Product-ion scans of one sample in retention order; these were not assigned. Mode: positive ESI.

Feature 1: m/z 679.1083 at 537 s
679.104 100
123.040 11
117.090 6
197.076 6
255.117 6
115.075 4
137.057 4
237.106 4
209.077 4
195.098 4
193.081 4
323.141 3
279.118 3
89.058 3
329.150 3
677.446 3
351.172 3
133.084 3
677.338 3
295.146 3
87.044 3
183.062 3
325.156 3
271.114 3
285.127 3
677.492 3
179.064 2
313.163 2

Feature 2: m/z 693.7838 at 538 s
693.777 100
123.040 11
255.116 10
193.081 8
197.074 8
329.153 7
137.056 7
355.260 7
117.090 6
133.085 6
387.193 6
221.111 5
385.178 5
163.072 5
691.501 5
211.091 5
181.080 5
295.148 5
237.109 4
175.130 4
183.060 4
691.343 4
89.058 4
195.096 4
205.081 4
373.267 4
381.184 4
209.075 4

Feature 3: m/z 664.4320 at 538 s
664.428 100
123.040 12
197.076 12
255.116 9
117.089 9
181.081 8
237.107 8
209.078 7
137.056 6
193.082 5
329.152 5
389.240 5
89.059 5
133.084 4
223.090 4
251.125 4
175.131 4
211.091 4
221.114 4
349.183 4
195.098 3
235.129 3
341.153 3
253.102 3
179.103 3
327.138 3
661.531 3
165.051 3

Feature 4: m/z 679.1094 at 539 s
679.103 100
123.040 7
137.055 7
255.119 6
117.089 5
133.085 5
237.109 5
175.129 5
676.165 5
505.325 4
211.092 4
677.494 4
181.080 4
389.249 4
195.096 4
253.103 3
295.147 3
223.090 3
166.087 3
329.153 3
183.058 3
207.096 3
109.100 3
193.082 3
221.111 3
197.076 3
87.043 3
447.282 3

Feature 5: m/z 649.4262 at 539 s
649.417 100
123.041 10
197.078 9
137.056 8
329.154 6
181.080 6
115.074 5
209.077 5
341.148 4
87.042 4
211.092 4
175.130 4
179.063 4
647.435 4
345.148 4
313.160 4
403.190 4
647.502 4
117.088 3
195.099 3
323.144 3
89.059 3
437.223 3
123.079 3
157.119 3
207.094 3
255.113 3
357.146 3

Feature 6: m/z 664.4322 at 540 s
664.429 100
123.040 9
117.089 9
193.079 7
181.081 6
329.152 5
197.077 5
447.288 5
137.056 4
271.110 4
505.328 4
175.132 4
345.147 4
255.118 3
195.095 3
323.143 3
223.091 3
89.058 3
123.079 3
177.085 3
209.076 3
87.043 3
279.117 3
295.148 3
655.385 3
115.074 3
138.064 3
177.110 2

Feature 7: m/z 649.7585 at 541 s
649.752 100
329.154 7
197.076 6
123.040 6
117.090 6
181.081 5
133.086 5
647.461 5
505.328 4
195.095 4
253.100 4
175.130 4
255.118 4
87.043 4
223.094 3
447.283 3
193.079 3
341.154 3
389.247 3
95.087 3
123.079 3
177.113 3
271.111 3
277.135 3
123.117 3
321.164 3
313.194 3
137.054 2

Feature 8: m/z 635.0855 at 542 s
635.078 100
123.040 8
329.155 8
632.146 7
175.129 7
197.075 6
117.090 5
447.293 4
633.465 4
633.148 4
255.117 4
631.895 4
567.326 4
237.108 4
295.148 4
253.102 4
632.644 4
195.098 3
632.396 3
209.074 3
625.368 3
133.084 3
389.242 3
179.063 3
179.103 3
87.045 3
193.083 3
393.205 3

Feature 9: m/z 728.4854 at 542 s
728.484 100
123.040 7
137.056 7
726.785 5
175.130 5
209.075 5
237.106 5
177.109 5
181.083 5
197.078 4
255.119 4
295.148 4
133.085 4
117.089 4
164.078 4
157.121 3
195.098 3
223.094 3
329.155 3
251.123 3
115.075 3
385.182 3
311.146 3
447.277 3
369.181 3
89.058 2
387.195 2
253.105 2

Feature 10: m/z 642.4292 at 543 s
123.039 100
137.056 71
209.075 57
197.075 52
195.096 46
237.109 46
447.285 44
389.248 44
341.153 43
329.151 42
175.130 41
639.402 40
193.081 40
117.089 39
313.161 39
323.142 39
181.080 36
183.061 36
255.115 35
393.205 34
157.121 30
133.085 28
325.161 28
505.324 27
640.073 27
251.124 26
223.090 25
283.111 25

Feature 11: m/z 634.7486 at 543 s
634.742 100
632.397 14
632.152 14
123.040 13
329.153 9
117.090 9
197.076 7
631.895 7
237.105 6
505.327 6
137.055 6
115.073 6
133.086 6
255.116 6
209.075 5
123.078 5
181.080 5
632.498 4
447.284 4
251.124 4
195.096 4
175.130 4
193.082 4
295.146 4
631.478 3
563.363 3
567.329 3
389.244 3

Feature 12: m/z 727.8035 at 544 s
727.801 100
123.040 5
209.076 4
197.075 4
137.055 4
99.079 3
181.082 3
133.084 3
251.124 3
329.152 3
255.116 3
117.089 2
123.078 2
341.153 2
237.110 2
673.422 2
725.397 2
195.098 2
405.246 2
295.147 2
447.277 2
166.088 2
89.058 2
369.179 2
385.177 2
233.169 2
253.100 2
175.129 2

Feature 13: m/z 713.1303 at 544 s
713.125 100
123.039 5
133.085 4
175.130 4
193.081 4
89.058 3
255.114 3
166.088 3
181.082 3
221.114 3
197.075 3
237.110 3
137.055 3
117.089 3
123.079 3
195.099 3
711.338 2
179.066 2
223.091 2
235.126 2
209.075 2
295.150 2
447.276 2
177.108 2
711.434 2
329.153 2
121.062 2
115.073 2

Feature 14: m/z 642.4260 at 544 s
123.040 100
197.076 80
195.096 72
329.154 70
209.076 65
389.245 57
117.089 57
223.092 54
325.158 51
137.056 50
639.406 50
353.192 49
175.132 48
181.083 46
295.148 42
133.084 42
505.328 40
179.065 37
211.090 37
253.100 36
563.365 35
323.142 34
279.120 33
337.154 33
89.058 33
393.210 32
109.099 32
381.185 32

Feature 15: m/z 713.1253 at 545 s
713.124 100
123.039 7
133.083 5
137.054 4
197.076 4
117.089 3
181.081 3
89.058 3
209.076 3
175.132 3
237.107 3
115.073 2
329.153 2
221.111 2
253.098 2
255.119 2
353.149 2
179.063 2
293.136 2
341.155 2
177.108 2
195.098 2
343.171 2
710.451 2
351.171 2
369.184 2
108.085 2
711.447 2

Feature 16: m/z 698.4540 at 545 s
698.450 100
197.075 5
123.040 5
117.090 4
89.059 4
137.056 4
209.076 4
181.081 3
133.084 3
175.130 3
329.151 3
211.091 3
123.078 3
253.101 3
255.116 3
115.074 2
193.080 2
223.090 2
195.098 2
177.111 2
267.117 2
237.105 2
251.123 2
349.181 2
367.172 2
383.200 2
667.415 2
695.425 2

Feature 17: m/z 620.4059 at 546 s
539.999 100
620.400 63
477.983 43
558.010 32
475.986 22
455.980 21
393.965 21
413.972 13
541.002 13
331.950 12
415.966 10
289.938 9
457.979 8
351.956 7
269.935 6
478.989 6
329.155 5
353.950 5
197.077 5
123.040 4
311.941 4
291.934 4
329.951 4
395.958 4
137.055 4
274.928 4
559.011 4
117.089 3

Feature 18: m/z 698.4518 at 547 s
698.448 100
123.040 8
117.089 5
137.055 4
209.075 4
89.059 4
193.080 3
133.084 3
255.117 3
237.107 3
115.074 3
177.109 3
195.097 3
181.080 3
311.143 2
197.075 2
207.094 2
221.116 2
267.114 2
313.155 2
329.150 2
309.160 2
385.180 2
269.131 2
307.149 2
223.092 2
323.140 2
163.070 2

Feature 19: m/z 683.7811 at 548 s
683.773 100
117.088 5
197.076 4
123.040 4
137.055 4
329.154 3
193.079 3
133.083 3
181.081 3
255.117 3
267.117 2
175.130 2
385.182 2
179.064 2
209.076 2
505.315 2
211.094 2
99.078 2
681.425 2
681.318 2
369.184 2
521.318 2
447.284 2
271.108 2
165.051 2
381.181 2
195.096 2
253.100 2

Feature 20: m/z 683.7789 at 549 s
683.775 100
123.039 6
137.055 5
237.105 3
117.088 3
175.130 3
181.080 3
133.085 3
253.101 3
329.151 3
87.043 2
255.120 2
251.121 2
197.075 2
209.076 2
193.080 2
99.078 2
447.282 2
345.153 2
89.058 2
223.090 2
323.140 2
195.098 2
179.064 2
367.171 2
165.049 2
177.110 2
115.073 2

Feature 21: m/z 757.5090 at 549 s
757.509 100
117.089 3
133.084 2
123.040 2
389.246 2
175.131 2
563.369 2
447.288 2
137.056 1
505.325 1
115.074 1
197.075 1
621.411 1
177.108 1
209.075 1
157.099 1
233.172 1
87.044 1
195.097 1
99.078 1
181.079 1
698.452 1
679.458 1
237.106 1
255.119 1
385.176 1
89.058 1
698.114 1

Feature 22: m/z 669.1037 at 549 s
669.099 100
181.081 5
137.056 4
197.074 4
117.088 4
255.117 4
329.151 3
123.039 3
157.120 3
237.106 3
209.078 3
133.086 3
175.130 3
251.121 3
115.074 2
195.097 2
311.142 2
309.165 2
177.108 2
323.142 2
179.104 2
363.189 2
295.142 2
667.402 2
163.073 2
666.396 2
151.080 2
393.209 2

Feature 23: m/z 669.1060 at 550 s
669.102 100
123.041 7
117.090 5
193.081 5
237.106 4
137.055 4
181.082 4
133.084 3
99.079 3
667.357 3
197.077 3
255.121 3
175.132 3
295.148 3
115.074 3
329.152 2
209.077 2
253.104 2
667.395 2
447.278 2
179.065 2
183.063 2
323.148 2
251.123 2
449.270 2
365.188 2
89.060 2
311.141 2

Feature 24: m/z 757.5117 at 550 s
757.512 100
117.090 2
175.131 2
389.246 2
621.413 2
133.085 2
197.076 2
89.059 2
123.040 2
447.293 2
505.332 2
329.153 1
115.074 1
255.118 1
563.369 1
157.120 1
181.081 1
211.090 1
209.077 1
679.450 1
195.098 1
698.455 1
144.075 1
237.110 1
313.200 1
385.181 1
221.112 1
295.148 1

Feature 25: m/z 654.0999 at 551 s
654.092 100
117.090 6
123.040 6
181.081 6
197.076 4
329.155 4
267.119 4
323.145 4
175.131 4
349.197 4
209.078 4
195.097 3
255.119 3
237.108 3
341.152 3
389.242 3
295.148 3
95.085 3
89.059 2
87.044 2
139.070 2
447.283 2
179.066 2
115.075 2
251.122 2
193.080 2
505.337 2
177.109 2

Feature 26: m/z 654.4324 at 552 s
654.428 100
123.039 6
329.156 5
237.108 3
181.080 3
137.056 3
177.111 3
505.326 3
197.076 3
175.130 3
349.187 3
311.147 3
209.078 2
123.079 2
351.178 2
367.170 2
447.284 2
313.160 2
195.096 2
563.374 2
87.044 2
117.090 2
351.218 2
211.092 2
323.146 2
385.181 2
133.085 2
89.061 2

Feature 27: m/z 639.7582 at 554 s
639.750 100
209.075 7
123.041 6
117.088 6
133.084 5
181.082 4
87.044 4
195.098 4
179.105 3
175.131 3
137.056 3
389.242 3
211.090 3
349.183 3
197.076 3
99.080 3
621.413 3
237.104 3
447.292 3
255.120 3
465.270 3
115.073 2
636.156 2
233.171 2
329.154 2
267.117 2
323.142 2
523.305 2

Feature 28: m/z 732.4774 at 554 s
732.475 100
123.041 4
133.083 3
181.082 3
255.117 3
117.090 3
89.058 3
175.132 3
237.106 2
115.075 2
99.080 2
385.180 2
87.044 2
329.151 2
233.174 2
678.103 2
387.197 2
177.111 2
197.074 2
415.187 2
209.077 2
403.194 2
393.203 2
369.187 1
177.087 1
195.099 1
211.093 1
267.116 1

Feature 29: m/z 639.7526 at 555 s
639.748 100
123.040 9
117.090 6
197.077 6
137.054 5
237.107 5
447.286 4
209.076 4
389.248 4
181.079 4
195.096 4
329.153 3
133.084 3
99.080 3
179.065 3
193.081 3
89.059 3
425.253 3
563.370 3
311.142 3
115.074 3
175.130 3
277.100 2
221.111 2
637.387 2
157.124 2
313.196 2
251.121 2

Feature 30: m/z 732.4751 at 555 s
732.473 100
123.040 5
133.085 4
117.089 3
255.117 3
137.055 2
195.097 2
89.058 2
175.129 2
237.104 2
329.155 2
181.080 2
209.075 2
193.081 2
223.090 2
197.076 2
477.300 2
157.121 2
385.180 2
177.112 2
369.187 1
253.099 1
211.089 1
678.430 1
179.063 1
99.080 1
730.560 1
377.213 1

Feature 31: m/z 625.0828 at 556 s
622.022 100
623.025 18
540.000 13
625.074 10
477.984 4
558.010 4
393.965 3
475.989 3
455.982 2
413.974 2

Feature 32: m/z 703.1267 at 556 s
703.120 100
329.152 4
137.056 4
123.040 3
133.084 3
175.130 3
195.098 3
117.088 3
211.090 3
701.539 3
181.079 3
209.076 3
115.074 3
197.076 2
253.098 2
99.079 2
255.118 2
251.120 2
233.171 2
369.184 2
449.268 2
193.083 2
447.280 2
295.146 2
223.089 2
237.107 1
87.043 1
177.108 1

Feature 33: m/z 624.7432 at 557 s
622.020 100
623.024 17
539.999 11
624.738 11
477.983 4
558.011 4
393.965 2
475.988 2
455.981 2

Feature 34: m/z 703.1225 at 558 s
703.120 100
133.083 5
123.040 3
117.088 3
115.073 3
181.079 2
175.130 2
197.074 2
209.076 2
87.043 2
329.153 2
253.137 2
177.109 2
701.519 2
255.118 2
97.064 2
389.247 2
99.079 2
195.094 2
267.115 2
183.059 2
211.091 2
701.423 2
385.181 2
89.058 1
393.207 1
137.054 1
197.113 1

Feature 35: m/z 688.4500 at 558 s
688.444 100
123.039 6
329.150 4
137.056 4
181.080 4
133.082 3
209.075 3
175.130 3
117.089 3
197.075 3
369.180 3
99.079 3
211.091 2
183.059 2
87.043 2
193.080 2
385.176 2
179.065 2
255.115 2
157.118 2
341.152 2
195.096 2
381.181 2
685.421 2
115.074 2
89.058 2
345.145 2
223.090 2

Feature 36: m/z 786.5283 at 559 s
786.526 100
117.089 2
447.286 2
563.373 2
175.130 2
389.246 1
505.329 1
737.493 1
181.081 1
123.040 1
732.472 1
133.084 1
157.119 1
621.406 1
679.449 1
233.172 1
137.056 1
115.074 1
209.074 1
99.078 1
87.042 1
177.110 1
237.105 1
448.295 1
211.091 1
251.123 1
223.091 1
195.097 1

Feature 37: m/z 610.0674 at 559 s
610.061 100
123.039 11
181.079 7
197.077 7
137.056 6
251.118 5
255.118 5
447.283 5
295.145 5
237.104 4
115.073 4
117.090 4
99.078 4
389.238 4
323.142 4
367.170 3
193.082 3
505.327 3
309.163 3
211.092 3
121.061 3
175.130 3
123.078 3
233.170 3
607.298 3
311.144 3
195.094 3
313.192 3

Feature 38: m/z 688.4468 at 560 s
688.443 100
123.039 5
117.089 5
255.117 4
137.054 3
175.128 3
385.179 3
329.153 3
197.076 3
157.120 3
181.080 2
115.073 2
685.429 2
133.083 2
369.179 2
89.059 2
237.106 2
209.073 2
295.146 2
367.206 2
99.079 2
195.095 2
341.153 2
389.243 2
393.205 2
505.315 1
97.063 1
685.526 1

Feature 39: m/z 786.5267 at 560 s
786.525 100
117.089 2
447.283 2
175.130 2
563.366 2
133.084 2
505.324 1
621.407 1
389.246 1
123.040 1
679.451 1
197.074 1
233.170 1
181.080 1
115.075 1
223.090 1
253.102 1
766.489 1
313.192 1
209.075 1
186.120 1
737.486 1
99.078 1
271.110 1
195.096 1
215.142 1
123.078 1
89.058 1

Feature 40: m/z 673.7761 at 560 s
673.767 100
672.174 7
671.915 7
123.040 4
117.089 4
197.074 4
329.152 4
133.083 4
181.079 3
255.116 3
137.053 3
177.107 3
175.131 3
369.182 3
671.350 3
209.073 3
99.078 3
447.278 2
311.139 2
237.105 2
195.095 2
671.513 2
193.080 2
349.182 2
223.089 2
313.158 2
463.280 2
123.114 2

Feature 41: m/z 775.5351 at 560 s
117.089 100
447.287 92
505.325 75
175.129 70
389.245 69
563.367 62
621.408 60
679.450 51
737.493 42
331.203 39
115.073 35
233.171 35
157.118 31
133.083 29
717.790 26
564.372 23
157.102 22
123.040 22
197.075 21
99.078 20
677.432 20
738.489 19
622.412 19
89.058 19
313.193 18
561.352 18
506.329 17
137.056 17

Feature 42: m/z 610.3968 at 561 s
610.396 100
123.039 16
181.081 15
197.073 8
237.106 8
193.081 7
267.117 7
447.286 7
195.094 7
211.091 7
323.142 6
123.079 6
117.089 6
179.064 6
255.117 5
223.091 5
137.054 5
329.150 5
291.152 5
389.244 5
295.142 4
153.048 4
239.117 4
197.111 4
175.130 4
97.063 4
177.086 4
307.145 4

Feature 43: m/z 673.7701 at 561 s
673.766 100
672.164 8
671.915 8
123.039 5
181.080 4
133.083 4
195.095 3
137.055 3
117.089 3
197.075 3
329.152 3
209.075 3
237.103 3
255.114 3
175.129 3
389.241 3
671.499 2
99.078 2
393.205 2
115.073 2
223.089 2
193.077 2
341.149 2
253.099 2
476.286 2
447.278 2
211.088 2
309.164 2

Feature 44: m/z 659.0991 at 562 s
123.039 100
657.480 75
117.088 73
137.053 72
237.105 72
197.072 68
329.151 65
175.129 64
181.078 62
115.071 61
133.083 57
193.078 53
177.106 50
255.118 47
313.162 46
343.163 45
209.075 42
195.093 41
87.042 41
211.087 41
657.323 40
183.057 37
349.173 37
99.079 36
375.216 36
157.118 35
179.099 35
447.286 35

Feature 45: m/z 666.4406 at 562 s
123.039 100
117.088 73
663.418 69
137.054 64
115.073 56
133.083 56
197.073 55
175.128 51
209.076 50
663.752 42
389.241 42
329.149 42
255.115 42
418.243 41
447.281 41
181.077 39
349.181 38
664.413 37
476.287 37
237.104 36
144.073 35
193.078 34
295.142 34
97.063 34
89.058 33
99.079 31
505.302 31
563.359 31

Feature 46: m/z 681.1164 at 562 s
123.039 100
389.244 90
447.278 86
175.128 63
117.087 62
393.205 61
197.073 59
505.323 55
382.221 54
329.152 51
251.122 47
193.079 46
678.430 45
137.053 45
563.361 44
133.082 44
498.296 43
237.104 42
99.078 41
679.433 41
123.075 40
181.078 40
157.119 38
87.043 37
177.109 37
440.260 35
451.243 34
323.139 33

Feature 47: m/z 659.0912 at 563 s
659.085 100
123.038 5
117.088 5
329.148 3
237.106 3
209.073 3
99.078 3
133.082 3
657.487 3
505.321 3
181.079 3
447.280 3
197.072 2
115.073 2
255.112 2
389.239 2
137.053 2
563.359 2
341.145 2
89.057 2
267.113 2
621.401 2
639.371 2
195.093 2
581.332 2
157.115 2
253.100 2
175.128 2

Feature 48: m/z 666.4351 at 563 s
359.018 100
123.037 89
447.277 66
117.087 60
505.314 59
197.072 55
663.411 54
341.008 51
563.350 48
349.171 44
389.234 42
181.078 41
115.072 40
329.147 39
175.128 39
313.191 35
193.078 35
157.117 34
255.114 32
237.103 32
225.034 31
360.016 31
429.080 31
663.741 31
133.083 29
89.058 29
621.385 28
307.143 28

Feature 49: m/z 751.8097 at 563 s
751.806 100
117.087 3
133.082 2
197.073 2
123.038 2
177.107 2
89.058 2
175.128 2
137.052 2
255.113 2
329.150 1
237.100 1
99.079 1
385.170 1
209.075 1
195.093 1
349.180 1
87.041 1
737.467 1
197.109 1
697.425 1
157.116 1
181.078 1
144.071 1
741.436 1
211.088 1
391.221 1
166.086 1

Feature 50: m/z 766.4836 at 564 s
766.481 100
117.088 4
197.071 3
133.082 3
123.037 3
115.071 3
181.079 2
99.077 2
137.054 2
175.127 2
329.145 2
195.093 2
255.114 2
157.117 2
403.180 2
87.041 2
211.089 2
237.102 2
233.167 2
177.107 1
209.073 1
89.057 1
385.172 1
367.199 1
265.100 1
737.134 1
123.077 1
271.107 1

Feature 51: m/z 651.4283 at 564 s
649.898 100
117.088 40
649.407 27
175.127 26
197.072 24
649.074 23
389.240 21
447.285 21
181.078 20
425.253 19
123.037 18
363.190 18
133.081 18
505.322 17
237.103 16
648.740 16
367.212 15
512.313 15
255.112 15
329.147 14
563.359 14
157.117 13
137.054 13
195.093 13
403.231 13
311.135 13
123.113 13
99.077 12

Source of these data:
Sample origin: Mus musculus
Mass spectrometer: maXis
Preparation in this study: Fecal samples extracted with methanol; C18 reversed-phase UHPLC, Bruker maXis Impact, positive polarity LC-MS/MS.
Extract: methanol
Method: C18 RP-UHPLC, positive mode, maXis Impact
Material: feces
Title: SEED Mouse Fecal
